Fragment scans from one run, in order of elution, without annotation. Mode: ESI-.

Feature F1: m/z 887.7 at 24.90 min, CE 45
Intense [>40%]:
104.1 107.6 108.2 111.2 121.8 136.4 136.7 148.1 152.5 235.2 272.1 314.1 337.6 360.4 418.1 720.4

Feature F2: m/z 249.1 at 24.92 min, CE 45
Intense [>40%]:
113.5 132.0 166.8 169.1 173.3 189.5 193.3 198.0 208.8 235.9 249.1
Moderate [10-40%]:
129.5

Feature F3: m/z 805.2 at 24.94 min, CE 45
Intense [>40%]:
109.7 124.9 805.2
Moderate [10-40%]:
140.4 148.0 222.0 230.9 255.9 299.7 539.0

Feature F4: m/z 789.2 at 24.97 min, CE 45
Intense [>40%]:
789.2
Moderate [10-40%]:
131.7 181.3 200.0 434.1 766.0
Faint [<10%]:
104.0 109.6 112.8 123.8 146.9 152.6 154.8 160.2 172.4 176.9 184.4 218.1 226.8 249.8 251.4 284.8 329.5 359.9 402.8

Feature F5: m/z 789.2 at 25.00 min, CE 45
Intense [>40%]:
789.2
Moderate [10-40%]:
113.9 132.1 137.8 140.4 204.2 224.2 232.9 235.1 266.4 280.2 305.6 336.8 644.0 644.2 702.2

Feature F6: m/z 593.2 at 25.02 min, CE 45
Intense [>40%]:
160.9 593.2
Moderate [10-40%]:
104.2 104.7 106.2 109.3 109.4 133.1 146.5 175.5 179.6 190.2 228.0 280.5 321.9 322.8 330.0 381.6 481.8

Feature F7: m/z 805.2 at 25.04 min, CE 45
Intense [>40%]:
103.7 124.3 124.7 174.3 185.1 218.6 253.1 323.9 450.4 488.0 530.7 565.9 746.7 805.2
Moderate [10-40%]:
105.0 163.8 165.4 166.9 183.6 191.2 206.5 227.1 533.9 549.2 791.8

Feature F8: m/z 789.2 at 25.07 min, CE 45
Intense [>40%]:
789.2
Moderate [10-40%]:
106.0 120.2 135.9 145.5 145.9 157.0 164.2 201.8 203.2 203.2 238.3 330.2 366.2 405.8 507.7 519.8 520.4

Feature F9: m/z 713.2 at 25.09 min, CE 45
Intense [>40%]:
669.2 670.2 713.2
Moderate [10-40%]:
107.8 137.5 160.0 182.1 182.9 193.3 198.2 208.3 238.7 271.1 297.9 300.7 300.8 334.4 338.3 350.3 359.6 388.1 403.1 503.2 604.0 633.6

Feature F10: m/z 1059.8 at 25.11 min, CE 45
Intense [>40%]:
1059.8
Moderate [10-40%]:
102.6 132.7 140.6 143.9 149.4 156.6 203.6 225.4 244.2 260.9 264.0 267.7 353.5 395.6 456.4 468.3 540.7 726.1 733.0 739.3 846.0 966.1

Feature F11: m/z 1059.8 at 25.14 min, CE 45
Intense [>40%]:
1059.8
Moderate [10-40%]:
106.3 107.9 116.8 118.5 120.8 125.4 131.3 144.8 148.4 160.1 167.4 168.3 175.2 183.0 210.7 214.5 215.2 215.8 228.8 266.9 283.3 330.2 360.8 437.4 558.6 654.2

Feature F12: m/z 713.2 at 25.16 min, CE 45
Intense [>40%]:
669.2 713.2
Moderate [10-40%]:
110.7 117.9 249.1 259.4 261.6 513.6 605.8

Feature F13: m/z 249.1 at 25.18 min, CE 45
Intense [>40%]:
105.1 113.9 138.4 146.1 147.1 164.4 170.9 180.5

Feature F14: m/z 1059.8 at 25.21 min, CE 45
Intense [>40%]:
1059.8
Moderate [10-40%]:
106.9 108.6 111.4 115.2 116.3 117.1 125.4 146.0 151.1 175.2 187.6 198.6 222.0 243.8 298.0 320.3 351.5 365.5 461.5 489.9 531.3 593.6 804.8 868.2 876.8 924.8 969.4

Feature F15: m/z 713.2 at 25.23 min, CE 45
Intense [>40%]:
713.2
Moderate [10-40%]:
108.8 110.1 110.6 117.1 129.1 134.9 135.4 232.4 237.5 282.8 295.2 318.6 417.7

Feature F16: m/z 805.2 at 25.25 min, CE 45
Intense [>40%]:
106.5 109.9 126.6 128.9 166.3 167.4 168.5 199.4 201.9 212.4 227.0 265.4 279.3 411.7 493.5 525.7 742.5 805.2

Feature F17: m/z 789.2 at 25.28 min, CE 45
Intense [>40%]:
789.2
Moderate [10-40%]:
101.5 103.5 124.8 135.6 146.1 149.9 208.1 438.5
Faint [<10%]:
101.2 107.5 116.6 130.0

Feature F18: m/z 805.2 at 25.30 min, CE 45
Intense [>40%]:
116.3 128.3 132.0 152.0 154.0 168.8 229.1 239.2 257.1 281.9 532.4 794.8 805.2
Moderate [10-40%]:
106.9 353.8 548.5

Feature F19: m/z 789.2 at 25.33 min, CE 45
Intense [>40%]:
789.2
Moderate [10-40%]:
102.7 103.0 111.2 136.4 185.2 211.4 580.5 589.5 675.5
Faint [<10%]:
109.6 121.4 133.0 141.3 169.3 184.1 573.0

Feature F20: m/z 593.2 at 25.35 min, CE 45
Intense [>40%]:
593.2
Moderate [10-40%]:
100.9 107.4 145.9 161.9 176.1 215.0 274.0 275.9 564.2

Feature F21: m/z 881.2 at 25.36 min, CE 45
Intense [>40%]:
123.1 403.4 477.6 566.0 785.4 881.2
Moderate [10-40%]:
111.0 112.0 115.1 122.6 189.9 192.8 205.4 263.7 264.0 530.2 674.3 679.0 781.9

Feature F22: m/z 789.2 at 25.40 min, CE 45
Intense [>40%]:
789.2
Moderate [10-40%]:
105.3 108.3 114.8 129.7 142.5 148.9 155.1 167.2 178.6 180.0 180.5 219.4 302.9 337.9 385.2 459.2 472.9 497.8 525.1 586.2
Faint [<10%]:
166.4

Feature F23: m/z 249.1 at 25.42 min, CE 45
Intense [>40%]:
126.8 132.5 139.1 153.1 158.4 173.0 178.2 179.4 220.8 227.0

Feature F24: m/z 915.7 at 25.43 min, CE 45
Intense [>40%]:
110.5 120.7 152.4 164.8 205.2 209.4 238.0 250.9 271.3 385.6 524.6 535.5 613.7 638.0 713.0 837.7

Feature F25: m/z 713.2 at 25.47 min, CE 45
Intense [>40%]:
669.2 713.2
Moderate [10-40%]:
115.9 152.4 186.9 191.7 194.6 196.0 224.8 250.9 268.5 269.4 289.1 372.1 398.8 496.0 612.2

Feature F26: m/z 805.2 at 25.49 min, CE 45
Intense [>40%]:
101.7 108.7 110.3 130.7 136.6 151.7 162.7 202.8 206.7 233.6 252.8 258.4 273.1 334.0 419.1 434.5 469.4 579.9 581.6 592.8 670.2 759.6 805.2

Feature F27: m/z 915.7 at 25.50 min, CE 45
Intense [>40%]:
107.1 110.7 111.9 112.9 122.8 135.6 148.8 172.0 252.4 271.2 336.4 346.1 351.0 355.9 396.2 425.8 430.6 458.0 505.0 508.5 615.0 776.5 837.0

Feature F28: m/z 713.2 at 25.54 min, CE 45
Intense [>40%]:
713.2
Moderate [10-40%]:
107.7 153.4 153.6 156.8 187.7 196.9 199.9 203.9 207.5 273.9 316.2 376.4 631.4 636.0 669.2 672.0

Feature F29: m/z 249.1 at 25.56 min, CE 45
Intense [>40%]:
102.9 111.5 112.2 114.0 114.7 200.8 203.6 205.8 226.1 242.6 249.1

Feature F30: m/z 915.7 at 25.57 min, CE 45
Intense [>40%]:
102.9 104.7 112.2 114.7 132.0 138.1 139.8 140.3 146.3 165.1 166.1 192.3 202.6 247.3 285.2 342.7 345.6 582.2 663.3 912.3

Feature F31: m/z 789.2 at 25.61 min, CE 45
Intense [>40%]:
789.2
Moderate [10-40%]:
117.2 117.6 126.5 141.0 145.8 159.6 204.7 211.6 436.7 480.5 736.8
Faint [<10%]:
531.9

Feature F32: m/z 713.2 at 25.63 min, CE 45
Intense [>40%]:
713.2
Moderate [10-40%]:
147.3 150.8 192.2 201.5 201.8 224.3 299.5 337.8 419.6 598.1 669.2 680.6

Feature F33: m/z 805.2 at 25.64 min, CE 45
Intense [>40%]:
105.4 106.9 121.1 126.1 131.7 180.4 195.5 200.1 201.3 203.9 256.3 257.9 345.0 805.2

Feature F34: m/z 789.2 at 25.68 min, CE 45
Intense [>40%]:
789.2
Moderate [10-40%]:
117.1 135.7 157.1 159.1 159.3 161.7 462.7 470.4 703.3 713.6 770.0
Faint [<10%]:
101.6 108.8 171.9

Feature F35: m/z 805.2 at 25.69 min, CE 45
Intense [>40%]:
112.6 114.1 144.0 151.5 287.7 296.1 487.6 647.5 805.2

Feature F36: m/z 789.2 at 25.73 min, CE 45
Intense [>40%]:
789.2
Moderate [10-40%]:
107.9 109.4 117.8 124.5 125.8 128.8 132.5 161.3 192.6 210.3 225.1 239.8 266.1 283.7 293.9 365.5 396.4 426.0 529.6 553.7 658.0

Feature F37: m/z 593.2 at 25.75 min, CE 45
Intense [>40%]:
593.2
Moderate [10-40%]:
105.8 141.6 159.8 168.9 194.0 199.0 207.4 217.0 226.8 255.1 275.1 352.3 437.1 443.0 570.2

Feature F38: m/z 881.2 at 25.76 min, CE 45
Intense [>40%]:
762.1 881.2
Moderate [10-40%]:
117.1 121.6 128.2 128.4 146.9 159.4 161.8 167.5 169.7 176.1 185.9 204.2 223.0 428.0 429.1 477.2 533.9 580.7 793.1

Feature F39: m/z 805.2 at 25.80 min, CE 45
Intense [>40%]:
105.8 106.6 108.0 133.2 140.3 156.2 177.9 188.6 219.5 228.5 301.2 411.1 515.3 805.2
Moderate [10-40%]:
141.8 172.7 191.8

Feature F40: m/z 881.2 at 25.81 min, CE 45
Intense [>40%]:
881.2
Moderate [10-40%]:
111.5 120.7 140.4 151.0 156.5 161.6 165.4 198.7 209.5 242.1 243.3 250.7 251.7 315.3 319.5 408.5 473.7 614.6 615.9

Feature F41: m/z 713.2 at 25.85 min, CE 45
Intense [>40%]:
713.2
Moderate [10-40%]:
109.2 122.3 134.6 147.1 147.3 150.5 166.7 198.9 199.7 229.2 259.0 316.9 356.0 368.9 477.8 508.2 548.4 607.7 610.9 669.2

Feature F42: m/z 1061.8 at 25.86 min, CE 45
Intense [>40%]:
109.0 129.9 143.3 153.3 159.3 179.6 194.2 200.0 216.6 245.8 330.2 368.9 380.6 425.3 430.7 592.5 723.5 900.5 984.4 1061.8

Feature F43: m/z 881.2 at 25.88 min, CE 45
Intense [>40%]:
100.5 111.2 121.5 158.4 187.0 199.8 223.5 271.8 279.1 312.0 386.0 454.3 801.8 881.2
Moderate [10-40%]:
113.6 138.5 143.5 158.5 158.6 161.7 223.3 240.9 254.9 440.9 729.9 753.5 846.4

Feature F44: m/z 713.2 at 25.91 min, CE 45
Intense [>40%]:
704.8 713.2
Moderate [10-40%]:
107.1 118.1 145.0 149.1 288.3 290.1 300.6 319.3 339.2 450.2 487.4 560.5

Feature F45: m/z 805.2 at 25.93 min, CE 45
Intense [>40%]:
805.2
Moderate [10-40%]:
106.8 112.5 120.7 134.4 136.5 144.2 158.9 178.2 276.4 486.7

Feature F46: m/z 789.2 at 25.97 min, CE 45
Intense [>40%]:
789.2
Moderate [10-40%]:
104.6 114.5 119.9 121.7 126.7 135.4 146.4 159.8 167.4 183.6 190.0 225.4 232.3 332.2 400.4 653.0

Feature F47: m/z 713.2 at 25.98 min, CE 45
Intense [>40%]:
713.2
Moderate [10-40%]:
110.3 124.7 143.1 155.4 159.1 171.0 176.7 208.3 210.7 234.3 253.8 359.3 389.5 644.3 669.2

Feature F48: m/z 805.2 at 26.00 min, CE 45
Intense [>40%]:
106.3 117.0 181.8 190.0 229.0 427.5 517.0 670.8 805.2

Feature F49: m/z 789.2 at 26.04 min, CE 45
Intense [>40%]:
789.2
Moderate [10-40%]:
102.6 103.1 120.2 122.9 142.4 149.3 150.6 152.6 155.1 180.5 186.2 202.3 212.3 213.0 213.0 245.4 466.6 538.9 543.6 556.9 701.6

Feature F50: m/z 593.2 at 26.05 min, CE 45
Intense [>40%]:
593.2
Moderate [10-40%]:
101.0 112.6 133.7 166.7 175.8 194.0 194.8 196.3

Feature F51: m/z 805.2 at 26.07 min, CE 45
Intense [>40%]:
106.9 114.8 115.2 129.6 132.3 143.4 172.9 258.9 322.1 411.0 497.0 767.2 805.2

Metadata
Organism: Hevea brasiliensis
Instrument: Thermo LTQ XL
Study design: Latex lipidomes of six Hevea species and varieties were compared to find lipid differences that may underlie latex properties. H. brasiliensis was compared with related Hevea species, using three biological replicates per sample.
Sample: method: negative mode, reversed phase C18; strain: RRIM 600; material: latex; species: H. brasiliensis RRIM 600; chromatography: Reversed phase; CERI L-column3 C18 Metal-Free column (100 x 2mm, 2µm)
Title: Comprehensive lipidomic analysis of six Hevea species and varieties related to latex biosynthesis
